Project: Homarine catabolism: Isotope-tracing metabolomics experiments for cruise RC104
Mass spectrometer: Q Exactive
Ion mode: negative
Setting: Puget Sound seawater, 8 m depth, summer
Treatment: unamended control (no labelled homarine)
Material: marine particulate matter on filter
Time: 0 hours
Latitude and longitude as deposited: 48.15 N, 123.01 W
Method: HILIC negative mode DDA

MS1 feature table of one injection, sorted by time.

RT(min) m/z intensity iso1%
17.55 97.003 1.2e4 -
17.57 76.987 3.5e4 -
17.57 96.008 3.5e4 -
17.57 61.026 2.1e4 -
17.57 61.003 2.0e4 -
17.57 644.205 2.0e4 -
17.57 283.880 1.9e4 -
17.57 179.056 1.9e4 -
17.57 62.999 1.6e4 -
17.57 293.176 1.4e4 -
17.57 141.066 1.3e4 -
17.59 175.062 5.9e4 -
17.59 133.039 4.0e4 -
17.59 61.036 3.8e4 -
17.59 161.046 3.4e4 -
17.59 202.073 3.0e4 -
17.59 110.023 2.6e4 -
17.59 95.060 1.7e4 -
17.59 158.035 1.4e4 -
17.59 135.038 1.2e4 -
17.59 159.030 1.1e4 -
17.61 165.077 2.6e4 -
17.61 212.123 1.8e4 -
17.61 151.061 1.6e4 -
17.61 254.912 1.5e4 -
17.61 115.014 1.4e4 -
17.61 200.057 1.2e4 -
17.61 90.975 1.2e4 -
17.64 164.045 2.6e4 -
17.64 205.073 1.6e4 -
17.64 117.044 1.4e4 -
17.64 200.093 1.4e4 -
17.64 157.011 1.3e4 -
17.65 119.024 4.8e4 -
17.65 177.077 4.3e4 -
17.65 190.073 2.7e4 -
17.65 174.066 2.2e4 -
17.65 107.037 2.1e4 -
17.65 160.062 1.8e4 -
17.65 174.077 1.8e4 -
17.65 162.077 1.6e4 -
17.65 142.040 1.5e4 -
17.65 183.067 1.4e4 -
17.65 135.019 1.4e4 -
17.65 176.082 1.3e4 -
17.65 149.034 1.3e4 -
17.65 204.088 1.1e4 -
17.68 157.051 7.9e4 -
17.68 159.066 7.0e4 -
17.68 93.008 6.0e4 -
17.68 90.008 4.9e4 -
17.68 172.062 3.8e4 -
17.68 116.024 3.7e4 -
17.68 198.078 3.0e4 -
17.68 120.019 3.0e4 -
17.68 160.051 3.0e4 -
17.68 123.019 2.5e4 -
17.68 117.019 2.4e4 -
17.68 89.013 2.3e4 -
17.68 119.060 2.2e4 -
17.68 201.077 2.1e4 -
17.68 178.061 2.1e4 -
17.68 356.894 2.1e4 -
17.68 184.062 1.8e4 -
17.68 193.072 1.5e4 -
17.68 115.029 1.5e4 -
17.68 217.072 1.5e4 -
17.68 154.061 1.4e4 -
17.68 176.057 1.2e4 -
17.68 126.030 1.1e4 -
17.70 203.093 1.8e4 -
17.70 220.916 1.8e4 -
17.70 158.071 1.5e4 -
17.70 210.078 1.2e4 -
17.70 290.922 1.2e4 -
17.70 237.124 1.2e4 -
17.70 211.786 1.2e4 -
17.72 279.889 1.2e4 -
17.72 134.985 1.1e4 -
17.74 192.077 1.2e4 -
17.74 248.965 1.2e4 -
17.76 212.018 3.5e4 -
17.76 241.923 2.6e4 -
17.76 261.913 2.1e4 -
17.76 117.091 1.2e4 -
17.79 206.162 1.7e4 -
17.79 235.121 1.7e4 -
17.81 272.924 5.3e4 -
17.81 228.933 2.0e4 -
17.81 203.928 1.3e4 -
17.81 143.914 1.3e4 -
17.81 102.987 1.2e4 -
17.85 61.036 4.2e4 -
17.85 340.916 1.3e4 -
17.87 212.025 1.9e4 -
17.87 232.924 1.6e4 -
17.87 141.029 1.3e4 -
17.89 149.962 4.7e4 -
17.89 224.935 1.2e4 -
17.89 152.954 1.1e4 -
17.91 61.017 8.5e4 -
17.91 61.115 8.1e4 -
17.91 92.974 1.6e4 -
17.91 103.998 1.6e4 -
17.91 274.944 1.1e4 -
17.93 211.912 5.7e4 -
17.93 212.238 2.9e4 -
17.93 295.887 1.3e4 -
17.93 165.018 1.3e4 -
17.95 131.035 8.1e4 -
17.95 69.008 2.1e4 -
17.95 242.921 1.6e4 -
17.95 157.010 1.2e4 -
17.97 132.019 1.6e4 -
17.97 254.912 1.2e4 -
17.99 191.093 1.3e4 -
18.02 166.061 2.8e4 -
18.02 157.011 2.0e4 -
18.02 258.911 1.6e4 -
18.02 158.035 1.6e4 -
18.02 136.978 1.4e4 -
18.04 61.115 7.0e4 -
18.04 150.958 5.2e4 -
18.04 304.886 1.5e4 -
18.04 237.124 1.4e4 -
18.04 160.948 1.1e4 -
18.04 205.073 1.1e4 -
18.06 221.154 1.4e4 -
18.06 306.899 1.4e4 -
18.06 264.412 1.2e4 -
18.08 271.900 1.7e4 -
18.08 338.896 1.4e4 -
18.08 212.362 1.1e4 -
18.10 76.003 2.1e4 -
18.10 273.925 1.7e4 -
18.10 250.922 1.4e4 -
18.10 212.876 1.2e4 -
18.10 126.018 1.2e4 -
18.12 248.965 1.7e4 -
18.12 269.902 1.2e4 -
18.15 211.279 4.7e4 -
18.15 265.910 1.8e4 -
18.15 129.054 1.7e4 -
18.15 154.086 1.5e4 -
18.16 157.010 1.6e4 -
18.16 176.046 1.4e4 -
18.16 284.267 1.4e4 -
18.16 264.910 1.2e4 -
18.16 290.922 1.2e4 -
18.19 241.923 2.5e4 -
18.21 212.123 1.8e4 -
18.23 157.051 7.7e4 -
18.23 89.013 2.5e4 -
18.23 94.912 1.9e4 -
18.23 183.067 1.7e4 -
18.23 295.887 1.6e4 -
18.23 204.088 1.3e4 -
18.25 93.008 6.7e4 -
18.25 147.066 6.0e4 -
18.25 116.024 4.6e4 -
18.25 119.024 4.2e4 -
18.25 187.062 4.2e4 -
18.25 96.008 3.3e4 -
18.25 173.082 3.0e4 -
18.25 154.061 2.3e4 -
18.25 142.040 2.2e4 -
18.25 161.082 1.9e4 -
18.25 174.077 1.9e4 -
18.25 193.072 1.6e4 -
18.25 135.019 1.6e4 -
18.25 94.040 1.6e4 -
18.25 117.045 1.5e4 -
18.25 185.082 1.5e4 -
18.25 265.943 1.5e4 -
18.25 199.938 1.5e4 -
18.25 141.066 1.4e4 -
18.25 106.048 1.3e4 -
18.25 115.029 1.2e4 -
18.25 168.960 1.1e4 -
18.25 159.030 1.1e4 -
18.27 155.999 2.2e4 -
18.27 151.061 1.7e4 -
18.27 322.918 1.3e4 -
18.29 121.028 2.2e4 -
18.32 212.018 3.7e4 -
18.32 134.960 2.6e4 -
18.34 194.930 1.4e4 -
18.36 211.912 4.0e4 -
18.36 158.046 2.0e4 -
18.36 135.066 1.9e4 -
18.38 66.008 4.3e4 -
18.38 127.050 3.4e4 -
18.38 94.003 2.6e4 -
18.38 104.024 2.2e4 -
18.38 191.057 1.4e4 -
18.38 123.691 1.3e4 -
18.38 132.019 1.1e4 -
18.40 212.132 3.3e4 -
18.40 258.944 2.2e4 -
18.40 298.903 1.6e4 -
18.40 304.886 1.5e4 -
18.40 242.921 1.2e4 -
18.40 187.930 1.2e4 -
18.40 143.914 1.1e4 -
18.42 141.000 7.9e4 -
18.42 61.003 1.5e4 -
18.42 283.880 1.4e4 -
18.42 78.958 1.3e4 -
18.42 212.927 1.2e4 -
18.42 123.714 1.1e4 -
18.45 288.958 1.3e4 -
18.47 121.028 2.1e4 -
18.47 242.423 1.6e4 -
18.51 211.279 4.3e4 -
18.51 61.026 1.9e4 -
18.53 66.008 5.5e4 -
18.53 65.997 4.3e4 -
18.53 220.916 2.2e4 -
18.53 67.029 2.1e4 -
18.53 203.928 1.2e4 -
18.55 107.024 8.3e4 -
18.55 69.008 3.2e4 -
18.55 267.902 1.7e4 -
18.57 211.278 5.3e4 -
18.57 212.874 5.1e4 -
18.57 261.913 2.0e4 -
18.57 116.034 1.8e4 -
18.57 157.010 1.7e4 -
18.57 165.018 1.6e4 -
18.57 114.985 1.6e4 -
18.57 117.044 1.2e4 -
18.57 221.154 1.2e4 -
18.57 200.057 1.1e4 -
18.59 105.935 2.0e4 -
18.62 135.030 2.2e4 -
18.62 188.057 2.2e4 -
18.62 128.034 1.9e4 -
18.62 76.003 1.6e4 -
18.62 155.045 1.3e4 -
18.62 141.066 1.2e4 -
18.62 177.041 1.2e4 -
18.64 194.969 1.5e4 -
18.64 145.097 1.4e4 -
18.64 274.944 1.3e4 -
18.64 129.029 1.1e4 -
18.65 198.078 3.1e4 -
18.65 212.132 3.0e4 -
18.65 137.046 1.9e4 -
18.65 212.026 1.9e4 -
18.65 156.056 1.9e4 -
18.65 146.054 1.5e4 -
18.65 174.077 1.3e4 -
18.65 123.030 1.3e4 -
18.65 180.077 1.2e4 -
18.67 212.131 3.6e4 -
18.67 119.035 1.3e4 -
18.70 257.947 2.1e4 -
18.70 338.896 1.8e4 -
18.70 200.093 1.8e4 -
18.70 141.029 1.7e4 -
18.70 193.072 1.5e4 -
18.70 160.953 1.5e4 -
18.70 159.030 1.3e4 -
18.70 273.925 1.2e4 -
18.72 184.062 1.7e4 -
18.72 191.057 1.7e4 -
18.72 265.909 1.5e4 -
18.72 132.019 1.5e4 -
18.72 143.035 1.3e4 -
18.72 123.038 1.1e4 -
18.74 61.001 6.1e4 -
18.74 142.040 1.2e4 -
18.74 187.930 1.1e4 -
18.76 61.998 2.2e4 -
18.76 264.412 1.2e4 -
18.76 99.924 1.1e4 -
18.76 199.937 1.1e4 -
18.79 157.010 2.0e4 -
18.79 283.880 1.2e4 -
18.83 149.962 4.6e4 -
18.85 102.987 1.6e4 -
18.85 275.891 1.6e4 -
18.86 211.912 3.8e4 -
18.86 271.900 1.8e4 -
18.86 235.121 1.5e4 -
18.86 103.998 1.2e4 -
18.89 250.922 1.5e4 -
18.89 115.029 1.5e4 -
18.91 180.957 5.7e4 -
18.91 80.010 4.0e4 -
18.91 98.955 3.4e4 -
18.91 114.985 2.1e4 -
18.91 204.088 1.5e4 -
18.95 157.011 1.7e4 -
18.95 274.944 1.3e4 -
18.98 220.916 1.6e4 -
19.00 211.278 4.8e4 -
19.00 274.909 2.2e4 -
19.02 61.017 7.8e4 -
19.02 265.910 1.6e4 -
19.02 220.944 1.4e4 -
19.04 150.958 4.5e4 -
19.04 232.924 1.8e4 -
19.04 322.918 1.3e4 -
19.04 240.946 1.1e4 -
19.06 160.953 1.7e4 -
19.08 133.031 3.0e4 -
19.08 316.901 1.8e4 -
19.10 158.071 1.1e4 -
19.13 222.914 1.9e4 -
19.13 154.061 1.6e4 -
19.13 76.997 1.3e4 -
19.15 174.973 2.9e4 -
19.15 121.028 2.4e4 -
19.15 84.044 1.2e4 -
19.15 168.960 1.2e4 -
19.15 61.021 1.2e4 -
19.17 211.279 4.3e4 -
19.17 228.088 1.9e4 -
19.17 203.093 1.7e4 -
19.17 199.169 1.7e4 -
19.17 200.953 1.5e4 -
19.17 273.925 1.2e4 -
19.17 190.951 1.2e4 -
19.19 157.011 1.4e4 -
19.21 300.924 1.5e4 -
19.21 293.176 1.4e4 -
19.21 228.933 1.4e4 -
19.21 296.897 1.4e4 -
19.23 203.928 2.1e4 -
19.23 122.071 1.2e4 -
19.23 136.978 1.1e4 -
19.25 177.041 1.6e4 -
19.25 304.886 1.1e4 -
19.28 123.019 2.5e4 -
19.28 146.054 1.5e4 -
19.30 212.017 3.6e4 -
19.30 200.093 1.8e4 -
19.30 249.912 1.7e4 -
19.32 76.987 2.4e4 -
19.32 104.024 2.2e4 -
19.32 147.030 2.0e4 -
19.32 211.786 1.3e4 -
19.32 284.267 1.2e4 -
19.35 99.019 8.5e4 -
19.35 66.008 7.2e4 -
19.35 93.008 7.0e4 -
19.35 149.046 6.1e4 -
19.35 119.024 5.3e4 -
19.35 173.046 4.4e4 -
19.35 94.028 3.9e4 -
19.35 94.003 3.6e4 -
19.35 127.050 3.5e4 -
19.35 166.061 3.4e4 -
19.35 138.030 3.4e4 -
19.35 137.046 3.0e4 -
19.35 61.998 2.5e4 -
19.35 151.061 2.2e4 -
19.35 205.073 2.2e4 -
19.35 135.019 2.1e4 -
19.35 185.082 1.9e4 -
19.35 191.093 1.9e4 -
19.35 176.046 1.8e4 -
19.35 149.034 1.8e4 -
19.35 147.055 1.8e4 -
19.35 119.035 1.8e4 -
19.35 76.003 1.7e4 -
19.35 137.054 1.6e4 -
19.35 210.078 1.6e4 -
19.35 192.077 1.5e4 -
19.35 157.010 1.4e4 -
19.35 217.072 1.4e4 -
19.35 115.029 1.4e4 -
19.35 149.054 1.3e4 -
19.35 158.071 1.3e4 -
19.35 158.035 1.3e4 -
19.35 155.045 1.2e4 -
19.35 153.029 1.2e4 -
19.35 199.073 1.2e4 -
19.35 203.057 1.2e4 -
19.35 112.050 1.1e4 -
19.37 65.997 5.0e4 -
19.37 274.922 2.1e4 -
19.37 61.014 2.0e4 -
19.37 162.077 1.9e4 -
19.37 92.974 1.7e4 -
19.37 168.077 1.5e4 -
19.37 115.014 1.3e4 -
19.37 73.016 1.1e4 -
19.37 340.916 1.1e4 -
19.39 90.008 5.1e4 -
19.39 107.037 2.1e4 -
19.39 225.089 1.5e4 -
19.39 212.026 1.4e4 -
19.39 103.998 1.3e4 -
19.39 61.007 1.3e4 -
19.39 165.018 1.1e4 -
19.39 102.987 1.1e4 -
19.39 154.061 1.1e4 -
19.39 212.109 1.1e4 -
